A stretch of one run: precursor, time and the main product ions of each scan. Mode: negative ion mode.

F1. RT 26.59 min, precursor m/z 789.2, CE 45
S over 33%: 789.2. M 8 to 33%: 100.6, 114.4, 150.9, 168.1, 209.9, 218.4, 222.6, 256.2, 276.0, 372.7, 382.9, 440.2, 559.0.

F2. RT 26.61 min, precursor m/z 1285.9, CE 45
S over 33%: 108.1, 123.8, 129.3, 155.8, 193.8, 251.1, 291.3, 308.1, 418.2, 429.7, 736.1, 1047.1, 1129.3, 1261.8.

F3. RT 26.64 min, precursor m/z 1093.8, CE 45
S over 33%: 101.2, 138.0, 160.3, 162.9, 182.0, 219.8, 232.3, 261.6, 322.2, 325.3, 517.7, 729.2, 857.8, 969.0.

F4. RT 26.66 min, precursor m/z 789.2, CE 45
S over 33%: 789.2. W up to 8%: 108.3, 132.6, 133.1, 169.0, 207.2, 270.5, 299.6, 395.6, 503.4, 600.8, 630.9, 653.1, 691.6.

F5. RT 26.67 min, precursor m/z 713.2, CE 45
S over 33%: 713.2. M 8 to 33%: 101.0, 106.3, 167.5, 181.6, 189.3, 217.9, 253.1, 262.4, 346.8, 379.3, 543.8, 550.9, 669.2.

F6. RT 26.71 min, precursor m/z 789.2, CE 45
S over 33%: 789.2. M 8 to 33%: 103.6, 120.1, 125.1, 130.7, 154.7, 160.4, 197.1, 226.4, 266.9, 362.7, 404.9, 438.3, 597.4.

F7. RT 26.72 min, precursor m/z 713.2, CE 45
S over 33%: 669.2, 713.2. M 8 to 33%: 102.9, 132.7, 154.9, 172.3, 181.9, 198.0, 225.9, 287.8, 380.4, 519.7, 670.2, 700.2.

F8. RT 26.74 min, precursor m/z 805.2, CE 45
S over 33%: 101.3, 123.3, 181.8, 203.3, 316.2, 366.0, 418.6, 464.3, 501.1, 686.0, 805.2. M 8 to 33%: 136.8, 158.5, 197.6.

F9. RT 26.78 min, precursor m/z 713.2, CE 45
S over 33%: 669.2, 713.2. M 8 to 33%: 106.8, 118.7, 148.8, 163.2, 166.0, 170.9, 175.3, 203.5, 215.9, 245.2, 260.0, 466.7.

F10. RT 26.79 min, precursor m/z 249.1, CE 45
S over 33%: 115.4, 124.9, 137.1, 141.9, 238.6.

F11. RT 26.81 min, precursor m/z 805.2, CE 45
S over 33%: 182.3, 210.6, 211.3, 240.7, 324.4, 403.4, 572.6, 583.0, 646.0, 671.2, 679.1, 709.9, 711.8, 805.2.

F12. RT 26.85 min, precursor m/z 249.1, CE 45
S over 33%: 102.7, 107.2, 107.6, 124.2, 132.3, 132.5, 141.4, 144.1, 165.3, 199.7, 214.0, 221.6, 249.1.

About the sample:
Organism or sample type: Hevea confusa
Mass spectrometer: Thermo LTQ XL
Method: negative mode, reversed phase C18
Material: latex
This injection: chromatography: Reversed phase; CERI L-column3 C18 Metal-Free column (100 x 2mm, 2µm); species: H. confusa; sample source: Latex
Dataset: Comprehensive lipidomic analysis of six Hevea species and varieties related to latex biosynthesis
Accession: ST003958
